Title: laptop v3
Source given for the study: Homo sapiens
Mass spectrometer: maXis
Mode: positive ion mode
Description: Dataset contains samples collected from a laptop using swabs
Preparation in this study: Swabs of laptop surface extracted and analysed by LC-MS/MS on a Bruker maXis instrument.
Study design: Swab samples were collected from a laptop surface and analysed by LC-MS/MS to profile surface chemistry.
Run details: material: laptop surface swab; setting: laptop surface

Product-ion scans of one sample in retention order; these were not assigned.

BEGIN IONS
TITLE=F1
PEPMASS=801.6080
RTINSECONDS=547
800.0797 46
799.7227 49
799.5994 100
798.5419 61
798.1751 48
798.0796 45
797.6516 47
765.3457 42
727.5435 43
727.5048 41
661.4762 51
604.4107 41
596.3226 43
575.8112 48
546.3544 51
545.3547 69
517.3327 82
472.7657 49
429.2942 45
424.2732 42
417.2737 52
350.8570 46
316.2087 85
277.1331 52
258.9628 45
226.9470 58
212.0131 47
135.0049 42
END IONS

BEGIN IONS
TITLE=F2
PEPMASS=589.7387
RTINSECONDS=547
589.7392 100
587.5391 39
587.5079 17
587.4603 44
586.8961 19
586.4800 14
570.0614 16
568.3819 21
564.6996 15
545.3663 15
455.8542 15
413.8969 14
333.1954 14
316.1981 15
307.0854 15
306.1766 27
305.1649 18
304.1965 14
303.9988 20
264.0015 14
226.9541 21
218.0930 15
182.0889 17
132.9862 14
129.9858 17
93.0692 17
END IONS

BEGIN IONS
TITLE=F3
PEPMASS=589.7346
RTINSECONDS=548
589.7401 100
588.2215 6
587.8931 6
587.4710 10
587.4373 7
586.9058 6
572.3182 8
558.8829 6
557.3984 5
550.3599 9
532.2296 9
522.4405 6
516.0955 7
401.2950 6
337.2653 7
333.2016 8
319.2780 8
317.1532 6
280.1634 5
249.9292 6
196.1087 6
159.1483 7
158.9602 6
129.9899 5
END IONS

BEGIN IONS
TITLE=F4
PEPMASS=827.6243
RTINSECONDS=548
827.6190 100
825.6483 49
825.6235 33
825.6028 42
824.6045 18
822.1608 13
792.5326 17
763.6158 14
763.5141 21
729.0137 15
727.9826 24
727.5073 14
686.4427 13
680.1880 13
569.3492 16
565.3040 14
559.3677 18
547.3225 13
485.2775 16
420.8799 14
401.9423 21
389.2021 13
365.1495 15
353.0576 13
343.2256 13
226.9547 22
158.9652 13
102.0104 19
END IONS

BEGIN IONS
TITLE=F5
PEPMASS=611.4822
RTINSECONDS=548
611.4880 100
609.7303 8
609.4778 15
609.4164 8
608.9210 8
590.0651 13
589.7433 7
580.4178 9
568.4050 7
500.3833 10
466.1861 8
390.2699 10
372.1708 7
355.2318 8
327.1914 9
306.9805 7
302.1845 9
297.1450 8
283.2674 9
267.1536 8
243.0021 10
226.9497 6
201.1249 9
195.1019 10
157.0929 6
149.0050 8
137.1364 11
109.0592 8
END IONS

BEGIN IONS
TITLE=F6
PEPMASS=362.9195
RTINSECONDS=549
361.2345 49
360.3472 33
360.2552 28
360.0490 23
347.1751 31
335.8061 28
332.3932 31
328.2154 25
324.7303 28
316.1766 25
270.7643 31
268.2996 23
249.1565 29
245.8560 27
244.0945 25
243.1019 48
234.2602 27
226.9527 92
220.1061 26
190.7765 41
164.0191 40
160.9697 34
158.9648 100
156.9384 27
153.9757 23
135.0229 31
90.9777 43
76.0900 31
END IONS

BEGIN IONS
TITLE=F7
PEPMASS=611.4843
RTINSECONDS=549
611.4843 100
609.7516 12
609.6534 9
609.4001 8
608.9457 9
608.4422 10
589.7419 20
589.4067 14
586.3907 9
545.3481 8
517.8688 11
380.2206 9
347.2054 9
345.2074 9
329.2254 9
329.2002 9
327.2189 8
319.1968 9
301.1680 11
293.1758 9
287.1702 9
283.2612 10
243.1513 10
173.0879 9
158.9806 8
150.1020 10
117.0676 8
107.9762 10
END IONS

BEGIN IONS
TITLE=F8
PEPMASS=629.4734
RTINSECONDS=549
629.4743 46
627.5107 20
627.4551 44
626.5042 31
625.6453 18
610.4097 26
609.3932 21
595.9135 22
560.3654 27
559.3721 23
559.0532 19
502.3210 20
501.9645 28
365.1334 20
361.3072 19
359.2200 34
347.2211 33
346.8609 24
325.2040 20
319.1911 34
317.1733 100
282.2747 19
175.0793 21
173.0487 19
111.0767 24
END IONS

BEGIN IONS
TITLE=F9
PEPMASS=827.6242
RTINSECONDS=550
827.6143 100
825.6281 70
825.0713 12
824.5898 16
790.5632 13
788.4359 12
730.5482 12
728.9479 14
695.8734 12
695.3584 23
688.5072 12
611.4370 12
571.4205 12
569.3499 17
559.3719 17
544.6703 11
528.3245 11
519.3813 13
498.8818 24
488.8813 14
425.1873 11
413.2704 15
355.0938 12
354.0828 11
283.2755 13
226.9524 13
174.1674 13
129.9868 12
END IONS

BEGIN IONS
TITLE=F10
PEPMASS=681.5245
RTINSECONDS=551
681.5220 81
679.9946 12
679.5356 23
679.5096 10
679.4917 25
665.9429 10
647.9569 11
611.4078 11
610.4858 10
598.6343 10
571.4086 11
526.0167 9
429.2592 12
402.2295 36
401.3029 9
401.2267 100
399.2163 9
365.1358 21
337.1053 20
336.1990 10
325.2206 9
285.0668 11
282.2769 12
255.2061 12
251.1688 10
217.0862 11
181.1182 10
158.9632 13
END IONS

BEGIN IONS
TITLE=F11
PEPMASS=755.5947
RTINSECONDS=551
755.6000 100
753.5714 21
752.5645 17
734.0057 11
727.5580 19
727.4910 38
724.5063 17
711.3699 12
698.0492 10
685.4850 12
628.2169 11
545.3458 9
503.3078 21
502.2209 10
501.2968 14
499.2819 10
497.3193 10
485.2711 20
473.3047 10
385.2686 10
370.3079 10
333.1832 10
277.9670 10
263.2257 9
233.0802 12
226.9492 14
158.9641 15
90.9782 11
END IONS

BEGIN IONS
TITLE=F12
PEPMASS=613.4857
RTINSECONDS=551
613.4848 45
611.4816 100
610.4429 14
610.1273 16
609.7245 16
603.3971 15
602.7232 15
590.0787 27
589.7456 33
589.4209 15
578.9245 15
547.4468 14
389.2130 14
357.9195 13
347.2410 15
330.2063 14
329.2082 39
328.1895 14
283.2567 13
273.1379 14
265.9849 14
256.9659 15
248.9300 15
159.0752 16
126.9716 17
123.0453 18
107.0827 14
95.0824 15
END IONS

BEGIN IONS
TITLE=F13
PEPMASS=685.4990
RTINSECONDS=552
685.4964 44
683.5618 11
681.5074 9
670.5393 8
660.1475 7
639.5019 8
619.5141 7
599.4040 8
583.4650 7
563.3855 7
527.3042 7
431.2759 9
429.2704 7
427.2381 12
403.2417 11
402.2305 23
401.2305 100
399.2497 7
371.1736 7
361.2318 9
265.9723 8
265.1006 7
249.1060 10
226.9539 11
208.9173 9
143.8771 9
111.0911 7
90.9802 7
END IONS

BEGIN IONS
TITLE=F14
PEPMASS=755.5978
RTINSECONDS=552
755.5969 100
753.5909 14
753.5767 18
753.0137 15
752.5398 10
752.2090 11
751.4986 9
727.5103 22
720.9812 9
632.4312 9
589.0743 10
555.4418 10
502.2897 9
501.3104 12
493.5207 9
485.2978 10
484.3224 11
469.3003 25
465.8164 11
429.2552 12
417.2687 10
401.2300 9
359.2454 9
345.1953 11
276.9538 9
226.9491 14
207.0905 9
129.9850 10
END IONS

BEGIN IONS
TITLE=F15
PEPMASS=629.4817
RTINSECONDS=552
627.8090 15
627.4738 16
626.5131 20
624.6740 13
610.0690 14
595.4109 13
544.6688 12
544.3439 16
522.3751 15
487.8253 14
415.3618 12
375.2463 17
365.2859 13
359.2228 14
348.2220 13
348.1610 14
347.2600 18
347.2164 55
318.1708 18
317.1716 100
309.1441 15
225.1676 13
220.0675 14
158.9651 20
112.0805 12
END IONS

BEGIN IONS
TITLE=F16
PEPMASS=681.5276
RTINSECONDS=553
681.5248 65
679.5010 18
679.4925 73
679.4480 21
678.9841 15
678.5526 18
661.1442 17
658.7994 21
653.6652 17
643.9650 16
639.3963 17
612.4248 16
566.3724 15
537.4854 16
518.8452 15
477.9978 15
402.2393 29
401.2280 100
375.2572 16
366.1681 19
366.1357 18
365.1321 50
337.1099 44
282.2806 16
265.9731 38
229.0934 18
226.9527 17
174.9341 17
END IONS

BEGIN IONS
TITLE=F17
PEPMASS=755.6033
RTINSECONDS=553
755.5983 100
753.5941 14
753.5590 16
753.0046 17
752.7570 10
752.6140 16
751.5518 15
738.5361 13
728.7497 12
727.5075 21
725.5538 10
720.0046 11
719.4626 14
685.5002 12
600.9454 14
499.3514 13
485.2843 11
469.2884 10
463.2636 10
376.2260 9
359.1816 11
331.2022 9
307.0196 12
277.1534 10
226.9892 9
226.9489 29
197.9737 13
175.0346 13
END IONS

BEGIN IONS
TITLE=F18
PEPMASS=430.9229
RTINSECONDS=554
429.3171 13
428.3999 13
428.3137 13
373.2734 13
366.1523 14
365.1319 25
324.0470 17
323.3529 14
319.1153 11
312.2916 12
310.0093 12
245.1556 13
239.1065 13
229.8473 11
229.0069 15
228.9437 15
226.9482 96
197.9797 12
193.1297 19
171.7876 14
171.0222 20
167.8746 13
166.0990 14
162.8145 12
159.1035 13
158.9642 100
125.8342 13
90.9767 13
END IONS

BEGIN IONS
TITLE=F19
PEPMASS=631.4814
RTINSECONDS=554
631.4892 19
629.4732 50
629.4390 32
628.7634 28
628.4354 45
628.1201 15
628.0834 26
615.4710 14
602.4331 14
589.3852 13
563.4606 20
477.3605 13
375.2496 13
347.2202 72
345.2086 28
344.2255 14
337.1090 14
319.2148 17
319.1686 13
318.1720 16
317.1734 100
295.1507 15
267.1484 13
265.9666 13
226.9501 54
169.1033 13
158.9661 21
139.1092 16
END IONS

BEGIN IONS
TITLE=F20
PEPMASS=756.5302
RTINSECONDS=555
756.5304 100
755.0034 5
754.5832 7
754.5438 5
754.0408 6
753.5786 7
753.5283 6
752.6045 6
752.5680 5
749.6637 5
740.5068 5
739.2736 5
736.1588 5
734.2000 5
730.8255 5
727.5125 14
720.0069 6
705.4874 5
631.4556 5
471.3189 7
430.9041 8
411.3499 4
265.9597 6
226.9530 8
192.0706 5
158.9666 5
149.0568 4
59.0540 5
END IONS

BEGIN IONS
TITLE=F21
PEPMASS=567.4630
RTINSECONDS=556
567.4651 100
565.3922 11
564.9415 12
524.4120 13
445.2494 13
430.2885 11
414.4046 16
379.2494 13
372.2303 12
365.1400 12
326.1418 15
271.1717 16
269.1257 11
267.1736 14
230.9285 14
226.9516 61
174.0762 11
161.0172 10
159.9655 11
158.9658 74
155.0815 11
145.9751 13
140.0799 10
129.9878 15
129.9453 13
117.0680 14
104.0090 12
90.9768 21
END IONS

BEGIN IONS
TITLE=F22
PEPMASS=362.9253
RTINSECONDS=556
361.2466 29
361.2253 25
360.3605 19
360.2359 22
351.4212 18
349.1992 19
347.2363 27
339.9163 28
331.1490 24
328.8444 18
304.9439 19
298.3029 27
281.1643 20
279.1573 22
243.1106 19
243.1010 20
240.9773 19
227.0318 18
227.0049 29
226.9531 75
184.8911 19
168.9900 26
167.8958 28
163.0689 28
158.9652 100
143.0872 22
129.8591 26
90.9770 41
END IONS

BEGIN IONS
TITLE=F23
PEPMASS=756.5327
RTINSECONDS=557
756.5328 100
754.5839 4
754.5219 2
753.5644 2
753.5188 4
753.0370 2
749.1376 2
746.9296 2
739.2539 2
735.8193 2
733.4801 2
732.8286 2
728.0131 2
727.5171 2
720.5073 2
712.3809 2
712.1281 2
601.1439 2
470.2819 2
413.2811 2
365.1379 3
362.9288 2
351.0308 2
265.9625 2
226.9520 7
225.1010 2
158.9621 2
133.9883 2
END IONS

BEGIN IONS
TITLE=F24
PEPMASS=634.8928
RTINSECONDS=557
633.0859 10
631.4845 15
631.4177 9
613.7245 11
587.3290 9
575.7197 10
564.5078 11
561.8577 10
430.9143 24
380.1416 9
362.9274 24
347.2319 9
337.1113 9
311.3035 12
299.2868 11
291.8921 10
265.9876 8
240.1668 9
228.9601 9
227.9543 13
226.9532 100
225.2323 10
208.0665 9
197.1224 9
192.0381 9
163.9707 9
158.9649 29
129.9892 13
END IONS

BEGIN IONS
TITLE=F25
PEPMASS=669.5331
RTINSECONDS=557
669.5337 100
667.9695 15
667.4750 67
667.1414 22
666.8016 24
621.4434 13
603.4865 14
558.8734 13
502.5158 12
401.2186 14
385.2352 14
365.1372 17
361.2350 26
341.3154 15
313.2582 14
311.2939 16
307.9733 15
301.0231 15
283.2647 15
265.9672 22
229.0504 13
226.9507 24
211.0978 13
158.9747 12
147.0827 12
129.9887 21
126.8385 12
99.0327 12
END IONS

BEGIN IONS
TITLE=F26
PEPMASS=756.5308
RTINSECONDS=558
756.5306 100
754.8824 1
754.0464 1
753.5589 2
753.3161 1
752.6276 1
752.5106 2
749.3307 1
748.8464 1
742.1194 1
735.8542 1
731.8303 1
720.4971 1
719.9810 1
719.5077 1
611.9106 1
487.0158 1
481.3582 1
446.8899 1
431.2869 1
420.8835 1
401.9366 1
275.2042 1
226.9527 3
218.9344 1
158.9647 2
END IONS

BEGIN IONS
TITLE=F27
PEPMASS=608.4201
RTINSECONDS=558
608.4177 100
606.5251 12
605.4860 12
605.4137 17
590.1059 10
589.4073 26
589.3429 12
586.4452 10
573.8826 12
566.9151 14
465.4113 13
453.2780 12
384.4481 11
348.2227 20
347.2026 10
339.1501 10
309.2372 10
293.1323 13
289.0103 10
283.2619 12
268.1642 10
265.9608 9
255.0998 11
226.9495 11
200.9623 9
197.9835 12
158.9669 15
129.9871 26
END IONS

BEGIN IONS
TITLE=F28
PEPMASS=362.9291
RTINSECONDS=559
361.2398 36
361.1944 30
361.1646 24
360.3827 30
360.2511 31
356.3473 27
345.2120 24
325.1762 28
316.9988 23
312.6871 35
279.1271 28
265.1376 26
243.1023 39
242.1360 23
229.7482 42
226.9514 98
186.1964 24
158.9633 100
152.0528 23
149.9514 32
129.9849 25
123.0395 39
106.0427 31
105.0376 37
90.9750 44
END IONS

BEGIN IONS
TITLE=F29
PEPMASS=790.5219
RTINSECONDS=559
788.6713 11
788.5854 15
788.0731 11
787.6009 11
787.5422 17
786.6168 9
779.5406 8
759.5161 8
758.5031 7
758.0374 25
757.5336 46
757.0327 68
756.5292 100
701.6731 7
658.1804 8
491.2642 7
483.3584 8
401.9503 10
392.7859 8
369.1709 8
363.1816 7
362.9211 9
265.9625 8
243.9464 7
227.9554 7
226.9530 16
185.8845 8
158.9673 16
END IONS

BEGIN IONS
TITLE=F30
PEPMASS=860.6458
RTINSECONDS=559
860.6423 100
858.6628 56
858.6104 29
857.6720 51
857.5811 16
836.9177 17
795.6269 20
792.6648 17
792.5968 19
789.8177 16
743.5251 18
736.5665 16
613.3429 19
563.4074 21
548.9392 16
498.8920 17
435.2729 17
430.9196 25
362.9279 36
330.2410 20
323.3035 16
306.9923 16
294.9536 17
272.1908 19
265.9610 20
226.9547 34
204.1887 16
185.1343 16
END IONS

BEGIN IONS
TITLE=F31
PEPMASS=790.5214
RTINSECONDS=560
788.5755 22
788.1796 5
787.6815 6
787.5815 13
784.0148 5
779.8944 6
776.2723 5
773.0014 5
766.4803 6
761.1111 5
761.0672 7
758.0279 26
757.5325 45
757.1171 5
757.0314 89
756.5294 100
752.5007 5
743.3807 5
720.6184 6
447.9018 6
362.9763 5
304.1448 5
267.1939 5
265.9598 12
226.9533 12
183.1452 5
158.9669 7
129.9902 12
END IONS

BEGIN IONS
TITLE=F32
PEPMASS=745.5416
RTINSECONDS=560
745.5471 66
743.8544 22
743.5419 100
743.3698 17
742.5737 21
742.2366 19
741.9960 20
741.4977 23
724.1351 17
627.4973 27
601.4672 20
488.3322 25
487.3011 22
481.3790 18
470.9286 16
469.9544 28
443.3116 19
401.9365 23
386.2585 19
385.0636 16
362.9230 21
336.9302 21
265.9683 63
243.9459 18
226.9586 27
191.0545 20
185.1366 32
173.1519 38
END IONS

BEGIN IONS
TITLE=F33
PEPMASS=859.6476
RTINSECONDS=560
859.6444 100
857.6669 33
853.8680 11
828.6240 10
793.5984 16
793.2568 8
792.5956 34
792.0923 9
777.4973 10
718.5007 14
645.4769 8
603.4004 10
601.3838 9
600.4337 9
590.4332 8
547.8309 8
430.9162 13
392.0012 10
362.9216 13
337.1088 11
311.2079 9
265.9598 13
230.9338 9
226.9512 34
195.9671 8
195.0940 9
148.0529 12
129.9893 18
END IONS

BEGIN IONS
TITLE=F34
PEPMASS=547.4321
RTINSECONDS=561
547.4336 36
545.3881 17
544.7681 8
544.3458 8
527.3289 7
503.3896 8
486.4884 10
483.3706 7
481.8242 8
409.9866 7
367.1556 9
359.2127 10
320.2246 7
308.2996 8
307.1032 8
282.1479 7
277.1467 7
271.2364 8
265.2148 11
264.1595 32
263.1606 100
258.2373 8
179.1335 9
169.9810 9
139.0365 8
135.1275 11
133.0964 9
123.0393 11
END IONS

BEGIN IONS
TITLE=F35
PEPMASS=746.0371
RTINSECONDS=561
744.1790 19
744.0479 37
743.5445 100
742.6099 15
742.5281 26
742.0118 21
726.8453 16
715.9498 17
711.4927 18
709.3762 24
671.0360 14
659.4807 20
556.8130 16
489.0356 13
487.2913 19
437.1783 13
429.2845 23
402.9508 13
348.2884 13
272.2066 14
265.9668 18
247.1366 14
231.1938 15
226.9496 29
214.1528 13
173.1538 39
142.8918 14
115.1144 13
END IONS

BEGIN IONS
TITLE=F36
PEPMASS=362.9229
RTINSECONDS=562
361.2686 38
361.2034 27
361.1900 35
361.1071 14
360.2348 14
328.2090 18
321.7066 23
305.1995 19
303.1573 19
300.8524 20
282.0077 18
277.1302 13
254.1125 16
250.7258 15
243.1013 14
237.1304 23
226.9523 56
219.7498 19
217.1605 25
211.0937 16
190.0251 20
161.0660 16
158.9637 100
152.1187 26
139.0435 24
135.1668 21
129.9789 20
91.0507 14
END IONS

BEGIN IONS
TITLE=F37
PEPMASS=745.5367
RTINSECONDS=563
745.5468 81
743.6325 30
743.5409 100
743.0336 25
742.5656 19
742.5456 29
742.5206 20
741.5676 36
741.5308 37
517.7469 19
475.0866 20
461.2883 25
430.9158 26
429.2830 23
417.2223 19
387.2876 19
337.1067 65
332.3105 20
301.2188 19
265.9615 56
243.1660 21
233.1815 20
226.9832 18
226.9516 54
214.1528 35
185.1368 42
173.1569 28
137.9810 20
END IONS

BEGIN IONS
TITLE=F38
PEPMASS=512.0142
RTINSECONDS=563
512.0194 100
510.3440 14
509.8051 16
509.4818 14
509.3607 16
509.3158 15
509.2664 15
509.0600 16
498.5179 24
497.7324 14
473.3805 15
443.3492 14
418.4774 14
321.2823 17
311.1307 16
305.1479 13
304.9673 17
293.8948 20
287.2108 14
277.1467 18
265.9634 15
243.9428 13
243.2073 14
226.9502 16
205.1185 14
161.8594 13
129.9879 18
129.9040 14
END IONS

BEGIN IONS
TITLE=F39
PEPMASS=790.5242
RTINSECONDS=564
788.5743 7
787.5639 10
787.0521 4
786.5895 4
786.5311 6
760.2170 4
759.8286 4
758.5272 5
758.3485 3
758.0342 16
757.5329 38
757.0294 100
756.5267 88
749.0483 4
744.9117 3
743.9662 3
724.5203 4
721.5687 5
585.8325 3
537.3560 4
514.3724 3
430.9108 4
379.9212 4
362.9232 4
265.9642 4
226.9528 4
158.9641 5
123.0481 4
END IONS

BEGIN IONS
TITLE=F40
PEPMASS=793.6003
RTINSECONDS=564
793.5941 28
792.0426 7
791.5643 5
790.6016 5
790.5444 5
789.5747 8
758.5358 5
758.2186 5
758.0272 19
757.5309 47
757.1362 7
757.0269 100
756.6069 5
756.5274 90
744.1777 5
725.6448 5
623.4390 5
515.3195 5
510.2856 6
491.3005 5
482.3203 6
469.2878 6
429.3430 5
380.7405 5
377.3259 7
315.7813 5
265.2828 5
158.9619 7
END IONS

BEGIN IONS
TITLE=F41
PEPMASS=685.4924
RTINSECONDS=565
685.4985 100
683.5452 28
683.4865 18
682.8267 16
682.5460 16
682.4839 16
650.4561 14
649.5502 14
635.8584 14
632.7733 14
556.9865 14
511.8139 13
439.9976 15
429.2556 23
403.2339 35
402.2372 28
401.9135 13
401.2284 61
375.2186 14
362.9153 19
343.2079 15
308.2577 13
292.2064 14
265.9685 19
246.0842 15
231.1454 14
226.9499 33
181.0495 13
END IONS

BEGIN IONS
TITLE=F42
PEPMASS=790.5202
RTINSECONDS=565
788.5805 6
788.0682 9
787.5828 6
758.8572 3
758.5303 6
758.3162 3
758.1389 3
758.0306 27
757.5314 34
757.0304 89
756.5301 100
671.4371 3
654.5156 3
591.4526 3
540.3303 3
537.9063 4
515.8956 5
514.3223 3
503.3776 3
502.2851 4
420.8676 3
417.2155 4
369.1698 3
365.2107 3
265.9671 4
243.9443 3
226.9560 11
195.1049 3
END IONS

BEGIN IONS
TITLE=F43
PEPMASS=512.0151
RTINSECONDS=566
512.0170 100
510.5097 7
510.2222 8
495.4409 8
469.3533 21
443.3111 8
399.2149 11
364.6675 8
360.3250 11
353.2113 9
309.1658 8
308.2330 7
304.9755 8
277.9084 6
265.9567 7
265.0009 8
251.1224 10
243.9420 7
243.1078 9
237.0995 8
226.9568 14
209.0788 8
205.0841 8
175.9459 8
158.9636 9
135.0030 9
107.9636 8
END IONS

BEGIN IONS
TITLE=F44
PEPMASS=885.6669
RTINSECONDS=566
885.6616 100
883.6720 61
883.1464 14
882.6646 29
862.0039 12
843.0646 11
839.1948 11
815.6236 14
794.5278 12
782.0331 10
763.8943 12
756.2028 12
751.5928 11
702.8619 10
692.8601 11
610.9086 12
542.0516 10
459.2742 10
401.2517 12
362.9229 12
320.3381 11
266.9564 14
265.9626 19
251.1539 10
226.9535 36
165.0600 11
158.9653 15
129.9872 11
END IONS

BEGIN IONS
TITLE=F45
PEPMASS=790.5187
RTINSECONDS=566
788.5802 4
787.5529 4
761.4293 4
758.5302 6
758.0336 16
757.5300 32
757.0284 67
756.5283 100
430.9143 5
379.9180 5
265.9570 3
226.9506 5
END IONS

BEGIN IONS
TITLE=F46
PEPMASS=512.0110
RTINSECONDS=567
512.0148 100
510.0110 8
509.4543 8
491.2009 11
469.3550 17
441.2828 11
426.8206 9
426.7795 10
389.2457 9
385.2582 8
373.1769 8
368.3716 11
361.7872 8
347.1940 8
341.0449 9
329.1784 14
302.3058 9
278.1305 8
243.9456 7
238.9801 7
226.9514 8
205.0812 13
200.9532 9
172.9309 9
158.9634 13
144.0253 9
129.9923 20
113.1104 10
END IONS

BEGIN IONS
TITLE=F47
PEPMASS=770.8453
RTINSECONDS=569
768.5870 14
768.5306 9
767.1902 8
752.5877 10
722.9580 8
703.4813 8
702.8756 12
618.9094 9
608.5545 8
590.5372 9
573.5383 12
572.5352 18
566.8787 19
498.8997 17
436.3728 9
430.9108 39
422.0819 8
363.9324 10
362.9197 56
311.2125 8
296.9926 8
294.9419 15
262.2469 13
250.2517 8
226.9497 100
173.8829 8
158.9625 18
114.0952 8
END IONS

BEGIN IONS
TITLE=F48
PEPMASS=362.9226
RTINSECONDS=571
361.3660 16
361.3055 11
361.2626 36
361.2347 16
360.3046 16
348.3310 9
345.0026 15
318.2297 15
307.9698 13
243.1014 23
242.2827 16
228.9606 13
227.0271 11
226.9501 100
226.1140 16
222.2376 18
212.8633 10
203.0635 12
189.0140 14
163.0726 13
159.9617 14
159.1905 13
158.9627 62
113.8407 11
105.0307 12
97.0117 20
90.9782 24
47.0237 9
END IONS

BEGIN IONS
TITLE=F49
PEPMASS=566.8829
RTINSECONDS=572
564.7303 8
563.3787 7
494.3462 8
472.2148 9
463.1841 7
430.9121 10
369.2025 8
331.1607 8
327.3468 9
327.2748 10
323.0151 7
312.3228 10
310.3082 11
282.2855 10
228.9617 8
227.0000 8
226.9508 100
224.9225 8
203.9120 8
199.7758 8
184.8868 8
161.0212 10
160.9692 13
159.9667 11
158.9640 19
144.1154 7
129.9804 10
90.9774 19
END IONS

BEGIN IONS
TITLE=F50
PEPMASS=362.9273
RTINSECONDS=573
361.3148 9
361.2694 10
361.2354 16
360.2421 10
360.1779 12
349.2648 11
345.1593 14
343.1747 10
343.0273 11
318.2029 13
317.2013 14
306.1733 17
295.1197 9
287.0960 14
277.1196 11
275.1407 9
247.8403 9
243.0986 9
232.0683 16
229.0007 13
227.9595 12
226.9525 93
214.1060 9
189.8661 13
184.8958 11
158.9637 100
93.9519 13
90.9748 24
END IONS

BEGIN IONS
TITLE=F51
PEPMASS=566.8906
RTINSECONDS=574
565.3192 7
564.9173 8
417.1440 4
362.9268 7
334.0453 7
310.3839 9
310.3047 6
309.3443 5
309.3163 4
282.2929 6
281.3000 6
272.8630 6
267.1547 5
230.9488 7
230.9246 5
227.9502 12
226.9510 100
201.2578 4
200.0016 6
160.9650 6
159.9636 6
158.9639 42
140.9563 6
140.0394 6
134.1606 7
117.0353 7
90.9751 8
50.8970 5
END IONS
